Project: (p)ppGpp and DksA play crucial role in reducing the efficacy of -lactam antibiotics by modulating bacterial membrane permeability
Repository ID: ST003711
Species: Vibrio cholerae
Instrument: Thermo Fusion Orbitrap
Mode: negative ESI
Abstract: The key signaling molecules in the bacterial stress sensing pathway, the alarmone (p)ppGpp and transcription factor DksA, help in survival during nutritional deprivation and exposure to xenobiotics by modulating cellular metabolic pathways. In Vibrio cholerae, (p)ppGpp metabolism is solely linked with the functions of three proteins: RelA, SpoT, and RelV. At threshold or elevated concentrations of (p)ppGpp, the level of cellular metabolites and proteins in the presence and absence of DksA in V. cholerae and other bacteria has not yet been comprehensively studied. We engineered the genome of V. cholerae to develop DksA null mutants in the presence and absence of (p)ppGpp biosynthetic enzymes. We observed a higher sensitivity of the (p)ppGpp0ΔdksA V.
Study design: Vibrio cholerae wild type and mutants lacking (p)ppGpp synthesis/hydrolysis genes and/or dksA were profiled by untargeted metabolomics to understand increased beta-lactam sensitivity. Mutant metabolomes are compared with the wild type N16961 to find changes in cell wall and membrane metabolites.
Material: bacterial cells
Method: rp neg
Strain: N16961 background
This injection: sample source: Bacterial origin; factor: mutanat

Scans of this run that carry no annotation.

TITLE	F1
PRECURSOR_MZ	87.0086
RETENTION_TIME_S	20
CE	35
55.167 = 100.0
59.395 = 90.4
64.531 = 88.9
68.074 = 95.4

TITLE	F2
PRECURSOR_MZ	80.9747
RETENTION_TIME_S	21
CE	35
53.360 = 90.7
61.847 = 86.6
70.458 = 94.6
76.421 = 100.0

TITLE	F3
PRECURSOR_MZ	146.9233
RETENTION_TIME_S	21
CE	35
61.988 = 100.0

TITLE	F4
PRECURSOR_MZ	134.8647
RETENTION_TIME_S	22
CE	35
62.046 = 10.6
66.063 = 10.3
89.024 = 26.7
134.865 = 100.0

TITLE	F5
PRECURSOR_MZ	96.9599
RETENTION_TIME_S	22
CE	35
58.562 = 5.0
72.234 = 4.7
78.959 = 60.5
79.957 = 47.9
96.960 = 100.0

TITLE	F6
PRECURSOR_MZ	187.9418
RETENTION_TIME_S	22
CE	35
54.374 = 5.5
57.580 = 4.6
61.988 = 50.3
62.719 = 4.8
63.366 = 5.3
99.829 = 5.0
100.738 = 4.9
103.245 = 6.1
141.868 = 100.0
159.878 = 26.8
173.543 = 9.9

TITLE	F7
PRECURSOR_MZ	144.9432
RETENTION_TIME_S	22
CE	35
55.513 = 28.7
60.614 = 27.3
69.182 = 30.8
77.978 = 27.5
88.616 = 26.9
97.550 = 27.0
100.933 = 100.0
130.657 = 26.7
142.663 = 27.0

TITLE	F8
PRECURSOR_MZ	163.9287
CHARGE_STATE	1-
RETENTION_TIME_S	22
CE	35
52.808 = 63.3
56.274 = 62.2
59.187 = 56.2
61.988 = 100.0
64.136 = 50.9
91.670 = 51.0
148.737 = 75.2

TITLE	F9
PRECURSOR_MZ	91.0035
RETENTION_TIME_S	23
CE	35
50.709 = 73.8
52.677 = 86.6
60.149 = 71.6
85.903 = 100.0

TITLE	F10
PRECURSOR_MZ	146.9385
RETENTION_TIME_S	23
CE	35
61.988 = 100.0

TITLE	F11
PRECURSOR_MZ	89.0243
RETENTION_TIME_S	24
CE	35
52.087 = 13.9
54.323 = 13.5
55.163 = 13.4
57.231 = 14.6
62.256 = 14.6
68.629 = 14.0
76.143 = 13.3
86.235 = 13.1
89.024 = 100.0

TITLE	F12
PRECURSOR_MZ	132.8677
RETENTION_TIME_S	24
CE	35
60.973 = 9.4
64.032 = 10.8
69.016 = 9.3
87.008 = 9.4
132.868 = 100.0

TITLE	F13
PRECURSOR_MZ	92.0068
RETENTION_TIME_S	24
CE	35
51.301 = 84.0
61.736 = 100.0
85.898 = 81.3

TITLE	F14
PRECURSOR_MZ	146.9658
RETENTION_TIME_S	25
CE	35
61.988 = 100.0

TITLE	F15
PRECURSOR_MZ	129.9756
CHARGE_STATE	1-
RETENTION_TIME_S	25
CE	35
53.080 = 1.9
53.308 = 2.2
56.015 = 2.0
61.988 = 100.0
69.124 = 2.2
89.340 = 2.0
95.456 = 2.0
128.374 = 2.0

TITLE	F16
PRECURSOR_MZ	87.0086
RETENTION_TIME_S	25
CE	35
51.564 = 89.0
56.600 = 91.8
58.724 = 90.9
63.748 = 96.8
67.241 = 99.2
69.009 = 100.0
79.358 = 98.4
81.422 = 100.0

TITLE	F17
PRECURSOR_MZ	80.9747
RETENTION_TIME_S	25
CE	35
50.147 = 70.7
51.055 = 74.3
55.348 = 100.0
55.563 = 72.8
69.215 = 79.2

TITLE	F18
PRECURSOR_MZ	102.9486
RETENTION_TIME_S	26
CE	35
51.206 = 100.0
59.013 = 73.0
60.330 = 72.0
65.689 = 84.0
86.172 = 72.1
90.218 = 75.8
95.029 = 70.3

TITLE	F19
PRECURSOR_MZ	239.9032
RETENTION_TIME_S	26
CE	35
57.903 = 68.6
68.995 = 69.8
70.894 = 76.8
84.085 = 69.5
91.049 = 72.0
101.924 = 100.0

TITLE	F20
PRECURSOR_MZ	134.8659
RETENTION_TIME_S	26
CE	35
62.045 = 10.8
89.024 = 38.5
107.036 = 14.9
134.865 = 100.0

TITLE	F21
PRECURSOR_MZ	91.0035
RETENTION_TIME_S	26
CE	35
63.375 = 85.4
64.404 = 92.8
68.474 = 80.9
77.579 = 85.7
77.640 = 100.0
85.972 = 95.1

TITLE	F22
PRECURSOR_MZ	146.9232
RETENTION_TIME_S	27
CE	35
61.988 = 100.0

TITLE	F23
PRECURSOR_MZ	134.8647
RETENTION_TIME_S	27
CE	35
89.024 = 44.3
91.936 = 13.7
134.865 = 100.0

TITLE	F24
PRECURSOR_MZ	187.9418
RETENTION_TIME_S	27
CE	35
61.988 = 42.1
125.096 = 7.5
141.868 = 100.0
159.878 = 32.2
164.018 = 6.5

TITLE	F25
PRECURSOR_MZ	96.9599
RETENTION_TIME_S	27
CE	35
78.959 = 53.4
79.957 = 45.3
81.924 = 4.9
96.960 = 100.0

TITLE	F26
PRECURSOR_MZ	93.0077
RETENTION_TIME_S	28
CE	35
56.859 = 100.0
57.928 = 85.4
65.425 = 97.9
69.802 = 87.5
74.875 = 83.0
86.875 = 82.3
87.547 = 93.8

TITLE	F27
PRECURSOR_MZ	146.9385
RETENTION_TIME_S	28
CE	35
61.988 = 100.0

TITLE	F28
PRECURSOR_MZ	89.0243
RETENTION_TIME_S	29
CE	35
53.524 = 18.3
55.183 = 21.3
60.027 = 21.3
60.480 = 22.0
62.835 = 19.0
75.396 = 20.1
89.024 = 100.0

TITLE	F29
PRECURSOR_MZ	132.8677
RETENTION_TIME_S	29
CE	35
64.923 = 18.7
71.972 = 20.7
86.073 = 17.8
110.947 = 16.9
114.930 = 16.3
115.920 = 17.4
132.868 = 100.0

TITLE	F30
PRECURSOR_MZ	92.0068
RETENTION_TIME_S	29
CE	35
52.024 = 87.8
69.150 = 99.5
74.628 = 87.5
74.714 = 87.5
74.766 = 89.0
75.986 = 84.4
78.363 = 96.0
79.731 = 91.4
79.734 = 93.8
83.523 = 100.0
88.513 = 84.7
89.261 = 99.5

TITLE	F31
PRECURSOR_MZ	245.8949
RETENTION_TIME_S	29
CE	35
61.988 = 100.0
66.928 = 32.7
78.065 = 30.1
184.795 = 31.0
197.152 = 30.2
238.088 = 38.9

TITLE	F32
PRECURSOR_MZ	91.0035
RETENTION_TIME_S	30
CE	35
65.345 = 100.0
66.949 = 73.6
78.500 = 78.7
80.742 = 77.5
80.944 = 87.7

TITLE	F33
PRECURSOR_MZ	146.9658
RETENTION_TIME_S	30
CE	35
61.988 = 100.0

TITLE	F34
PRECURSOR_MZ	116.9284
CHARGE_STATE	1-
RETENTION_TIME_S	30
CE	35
73.029 = 4.9
88.992 = 1.3
99.925 = 100.0
116.928 = 77.0

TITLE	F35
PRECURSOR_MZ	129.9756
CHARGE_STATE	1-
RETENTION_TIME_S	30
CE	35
53.407 = 3.9
55.101 = 3.4
61.988 = 100.0
96.279 = 3.6
111.953 = 4.1

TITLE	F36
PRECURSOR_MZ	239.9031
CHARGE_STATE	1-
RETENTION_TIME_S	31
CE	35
51.266 = 76.1
51.668 = 78.7
71.781 = 76.3
76.104 = 88.0
81.154 = 72.6
81.435 = 100.0
93.708 = 93.6
111.582 = 81.0
121.852 = 88.2
208.874 = 84.7
236.451 = 96.1

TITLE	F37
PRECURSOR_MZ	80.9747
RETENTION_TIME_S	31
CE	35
50.712 = 100.0
52.041 = 98.9
52.338 = 78.5
60.644 = 81.2

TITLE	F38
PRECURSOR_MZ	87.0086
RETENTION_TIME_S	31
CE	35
55.525 = 91.5
57.833 = 87.4
71.239 = 89.2
71.287 = 100.0
81.435 = 91.1

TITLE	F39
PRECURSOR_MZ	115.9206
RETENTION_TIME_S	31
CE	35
50.001 = 18.1
72.025 = 17.7
99.925 = 100.0
115.920 = 61.3

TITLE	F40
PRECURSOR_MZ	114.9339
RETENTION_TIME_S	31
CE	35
62.032 = 20.5
69.000 = 23.7
97.931 = 100.0
114.933 = 87.6

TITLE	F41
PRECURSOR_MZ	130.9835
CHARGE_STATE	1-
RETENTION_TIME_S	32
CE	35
61.988 = 17.5
74.993 = 96.8
100.109 = 17.2
100.933 = 49.7
102.988 = 100.0

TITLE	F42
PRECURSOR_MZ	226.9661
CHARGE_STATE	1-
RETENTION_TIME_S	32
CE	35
70.999 = 8.1
86.994 = 14.0
93.909 = 2.3
102.988 = 37.9
114.988 = 5.2
129.872 = 1.0
130.983 = 100.0
137.899 = 1.3
158.978 = 34.7

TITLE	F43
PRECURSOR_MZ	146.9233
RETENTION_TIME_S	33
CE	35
61.988 = 100.0

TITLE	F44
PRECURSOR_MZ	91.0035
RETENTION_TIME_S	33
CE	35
54.076 = 98.2
54.160 = 77.5
62.345 = 85.6
71.815 = 88.3
73.359 = 100.0
74.097 = 91.3

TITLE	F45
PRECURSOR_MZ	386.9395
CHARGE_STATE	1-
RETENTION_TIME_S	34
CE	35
55.012 = 8.2
64.019 = 8.0
71.009 = 8.9
112.985 = 100.0
113.988 = 17.2
114.989 = 52.8
158.978 = 22.9
191.027 = 8.5
192.856 = 11.9
205.218 = 8.8
224.007 = 8.8
250.830 = 8.1
285.689 = 7.5

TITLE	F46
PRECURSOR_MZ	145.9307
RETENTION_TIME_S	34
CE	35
54.076 = 75.0
65.937 = 90.0
91.045 = 79.2
125.989 = 100.0

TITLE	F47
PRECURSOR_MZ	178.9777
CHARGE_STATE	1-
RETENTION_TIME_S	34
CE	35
52.625 = 49.7
55.666 = 46.9
65.537 = 52.4
71.649 = 51.5
76.137 = 51.1
80.383 = 50.9
82.692 = 60.1
84.161 = 63.3
90.998 = 97.8
118.249 = 49.1
134.988 = 100.0
139.194 = 61.3
173.557 = 64.7

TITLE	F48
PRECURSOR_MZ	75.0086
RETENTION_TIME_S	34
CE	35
51.957 = 15.8
64.053 = 12.2
75.008 = 100.0

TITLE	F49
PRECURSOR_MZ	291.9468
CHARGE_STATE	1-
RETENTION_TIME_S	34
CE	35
55.079 = 67.6
57.102 = 68.3
73.637 = 69.8
83.420 = 83.0
87.236 = 73.4
94.745 = 66.7
98.193 = 65.1
133.699 = 67.2
148.341 = 69.8
151.275 = 77.6
154.441 = 84.4
173.557 = 100.0
212.640 = 83.9
289.233 = 69.2

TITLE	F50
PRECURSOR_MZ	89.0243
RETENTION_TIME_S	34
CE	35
58.026 = 31.0
70.897 = 26.6
80.054 = 24.2
89.024 = 100.0

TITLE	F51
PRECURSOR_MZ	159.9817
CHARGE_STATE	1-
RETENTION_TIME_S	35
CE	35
61.975 = 9.3
88.995 = 9.3
102.988 = 65.4
103.989 = 100.0
130.983 = 36.2
131.984 = 67.3

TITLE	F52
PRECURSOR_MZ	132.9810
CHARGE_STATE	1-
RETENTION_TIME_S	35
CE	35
50.437 = 75.9
52.357 = 81.5
54.857 = 78.9
55.519 = 78.0
56.155 = 89.8
69.720 = 86.5
79.329 = 93.8
80.997 = 79.0
92.104 = 74.8
93.490 = 73.7
93.567 = 100.0
107.359 = 81.9
107.853 = 78.6

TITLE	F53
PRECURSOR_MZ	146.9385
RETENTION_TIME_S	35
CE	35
55.613 = 83.6
60.199 = 81.3
61.988 = 83.5
68.228 = 76.4
69.395 = 71.1
72.729 = 86.0
73.497 = 90.6
79.982 = 92.1
87.423 = 90.7
93.420 = 80.9
112.550 = 100.0
113.381 = 70.5
116.374 = 80.3
143.084 = 98.4

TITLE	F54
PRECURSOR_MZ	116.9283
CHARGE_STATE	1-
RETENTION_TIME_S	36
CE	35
73.029 = 79.8
85.912 = 20.6
99.925 = 100.0
116.928 = 58.4

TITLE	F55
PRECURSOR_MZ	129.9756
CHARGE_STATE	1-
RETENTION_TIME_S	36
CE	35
54.206 = 9.0
55.639 = 8.9
55.999 = 9.0
60.469 = 9.7
61.745 = 9.8
61.988 = 100.0
63.560 = 8.9
77.141 = 9.1
78.662 = 9.4
79.212 = 8.9
79.515 = 8.4
90.740 = 9.1
93.740 = 8.6
122.094 = 9.7

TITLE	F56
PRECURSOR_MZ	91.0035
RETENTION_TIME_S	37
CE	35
59.175 = 87.3
62.773 = 96.8
65.319 = 87.4
74.194 = 93.5
88.241 = 100.0

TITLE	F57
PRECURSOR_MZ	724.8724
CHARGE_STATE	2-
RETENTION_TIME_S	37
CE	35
92.928 = 100.0
94.925 = 61.2
96.922 = 8.3
150.886 = 15.1
152.883 = 16.3
208.845 = 10.3
210.842 = 19.2
212.839 = 9.2
266.803 = 19.0
268.801 = 40.4
270.798 = 27.8
272.794 = 10.1
326.760 = 11.6
502.632 = 7.0

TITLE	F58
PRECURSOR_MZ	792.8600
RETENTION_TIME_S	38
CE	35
92.928 = 100.0
94.925 = 43.0
150.886 = 31.2
152.883 = 18.6
208.845 = 30.7
210.842 = 23.1
266.804 = 68.8
268.801 = 75.0
270.798 = 22.5
324.762 = 13.5
326.759 = 23.2
442.676 = 18.3
558.594 = 24.4
560.591 = 30.1

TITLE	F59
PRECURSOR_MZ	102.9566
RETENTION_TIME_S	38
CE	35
62.570 = 2.3
71.682 = 2.2
74.962 = 100.0
82.824 = 2.2
86.449 = 2.1
95.191 = 2.2
98.683 = 2.5
102.956 = 13.5

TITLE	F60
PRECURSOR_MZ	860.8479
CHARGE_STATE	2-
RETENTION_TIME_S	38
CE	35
92.928 = 100.0
94.925 = 58.5
96.922 = 10.6
150.886 = 15.2
152.883 = 14.3
173.554 = 10.6
208.845 = 6.8
210.842 = 13.0
212.840 = 6.5
266.804 = 19.8
268.801 = 33.6
270.798 = 18.5
326.759 = 6.3
560.592 = 8.7

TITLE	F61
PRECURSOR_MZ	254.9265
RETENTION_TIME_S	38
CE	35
110.925 = 100.0
138.920 = 74.3
197.032 = 68.4

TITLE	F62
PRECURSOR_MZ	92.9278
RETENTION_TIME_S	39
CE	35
92.928 = 100.0

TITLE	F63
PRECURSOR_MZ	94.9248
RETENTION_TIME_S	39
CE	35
94.925 = 100.0

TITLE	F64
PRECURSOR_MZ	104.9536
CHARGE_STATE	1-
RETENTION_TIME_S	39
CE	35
50.898 = 14.3
71.189 = 13.6
76.959 = 100.0
87.569 = 15.1
95.546 = 13.7
100.419 = 15.6
100.531 = 15.6

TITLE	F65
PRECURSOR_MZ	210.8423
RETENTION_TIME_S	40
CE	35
92.928 = 100.0
94.925 = 99.5
152.883 = 1.1

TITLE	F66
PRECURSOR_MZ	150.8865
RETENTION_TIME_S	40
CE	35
92.928 = 100.0

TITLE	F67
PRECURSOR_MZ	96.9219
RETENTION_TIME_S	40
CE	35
78.959 = 100.0
90.099 = 1.2
96.922 = 71.2

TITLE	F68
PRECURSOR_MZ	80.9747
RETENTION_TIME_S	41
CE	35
56.969 = 34.7
61.075 = 27.9
80.974 = 100.0

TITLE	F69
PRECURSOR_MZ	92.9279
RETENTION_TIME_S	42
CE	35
58.993 = 0.6
92.928 = 100.0

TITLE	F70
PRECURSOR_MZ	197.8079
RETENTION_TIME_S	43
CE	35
160.842 = 37.8
162.839 = 100.0
197.808 = 31.7

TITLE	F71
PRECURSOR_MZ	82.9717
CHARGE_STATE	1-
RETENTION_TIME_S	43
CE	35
52.090 = 60.5
59.144 = 62.6
66.802 = 65.7
82.972 = 100.0

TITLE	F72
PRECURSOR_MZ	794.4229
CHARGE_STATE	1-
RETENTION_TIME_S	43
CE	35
92.928 = 100.0
109.029 = 81.7
390.082 = 88.7
411.223 = 90.1
573.508 = 97.4
750.053 = 84.0

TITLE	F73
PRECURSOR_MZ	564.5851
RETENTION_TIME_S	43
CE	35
78.959 = 66.9
92.927 = 6.0
94.925 = 5.8
96.969 = 32.7
146.046 = 20.1
158.925 = 14.1
168.028 = 18.4
211.001 = 10.5
241.011 = 17.5
272.957 = 12.2
280.022 = 6.6
323.028 = 100.0
359.044 = 35.2
417.002 = 18.8

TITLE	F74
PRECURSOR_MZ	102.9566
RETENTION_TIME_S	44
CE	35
74.962 = 100.0
85.267 = 54.8
93.785 = 63.5

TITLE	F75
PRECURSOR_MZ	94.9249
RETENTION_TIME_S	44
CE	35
59.044 = 2.5
70.085 = 3.0
72.918 = 3.3
79.957 = 5.7
83.115 = 2.6
94.925 = 100.0

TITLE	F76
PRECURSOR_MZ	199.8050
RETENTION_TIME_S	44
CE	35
162.839 = 100.0
164.836 = 87.7
199.805 = 41.7

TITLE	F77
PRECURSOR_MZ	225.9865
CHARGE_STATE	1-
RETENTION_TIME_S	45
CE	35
71.013 = 1.1
78.959 = 1.6
91.912 = 2.1
92.928 = 1.7
94.925 = 1.8
100.040 = 27.0
135.902 = 1.5
140.033 = 6.4
142.048 = 1.7
168.028 = 100.0
225.986 = 5.4

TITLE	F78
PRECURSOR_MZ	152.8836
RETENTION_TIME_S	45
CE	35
53.947 = 1.2
55.015 = 1.2
63.078 = 1.2
77.877 = 1.4
78.959 = 3.8
92.928 = 53.8
94.925 = 100.0
125.911 = 1.2

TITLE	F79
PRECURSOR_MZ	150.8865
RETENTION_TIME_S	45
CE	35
66.510 = 1.0
92.928 = 100.0

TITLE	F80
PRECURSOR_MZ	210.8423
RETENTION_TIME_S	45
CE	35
55.988 = 2.4
66.043 = 2.5
72.975 = 2.5
78.959 = 15.5
92.928 = 96.5
94.925 = 100.0
96.969 = 8.8
104.057 = 2.4
131.045 = 2.5
131.082 = 7.7
175.840 = 4.0

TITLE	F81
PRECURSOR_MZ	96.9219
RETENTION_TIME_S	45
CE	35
78.959 = 100.0
79.957 = 2.6
96.922 = 2.2

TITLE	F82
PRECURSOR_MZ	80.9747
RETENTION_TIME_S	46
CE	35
53.581 = 79.7
66.313 = 73.6
80.974 = 100.0

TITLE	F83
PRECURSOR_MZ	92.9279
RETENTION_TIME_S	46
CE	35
61.024 = 3.3
74.028 = 3.2
75.881 = 3.4
81.077 = 2.9
88.015 = 3.6
92.928 = 100.0

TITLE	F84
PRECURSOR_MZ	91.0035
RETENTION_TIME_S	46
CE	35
57.948 = 91.6
76.978 = 93.5
80.083 = 100.0
83.088 = 82.6

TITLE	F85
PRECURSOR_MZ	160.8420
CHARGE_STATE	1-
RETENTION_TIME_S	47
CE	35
92.928 = 62.9
111.109 = 7.2
149.982 = 6.4
150.000 = 8.0
160.842 = 100.0

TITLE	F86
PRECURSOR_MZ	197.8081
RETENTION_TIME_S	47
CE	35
160.842 = 37.2
162.839 = 100.0
197.808 = 33.1

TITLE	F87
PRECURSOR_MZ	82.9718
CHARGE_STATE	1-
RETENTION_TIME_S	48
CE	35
54.299 = 83.8
55.957 = 81.1
56.104 = 96.5
57.649 = 100.0

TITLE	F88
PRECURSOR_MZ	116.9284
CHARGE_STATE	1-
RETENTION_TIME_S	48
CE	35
54.980 = 2.1
73.029 = 8.6
99.925 = 100.0
116.928 = 71.1

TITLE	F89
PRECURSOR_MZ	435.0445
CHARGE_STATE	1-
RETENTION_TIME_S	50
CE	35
92.928 = 100.0

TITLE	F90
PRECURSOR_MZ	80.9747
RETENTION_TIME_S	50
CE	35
53.101 = 75.5
80.974 = 100.0

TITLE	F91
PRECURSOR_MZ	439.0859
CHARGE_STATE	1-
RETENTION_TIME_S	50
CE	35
78.959 = 24.6
94.925 = 4.5
96.922 = 19.7
96.960 = 18.8
96.969 = 100.0
171.946 = 2.2
273.977 = 1.1
396.036 = 1.2
439.086 = 1.9
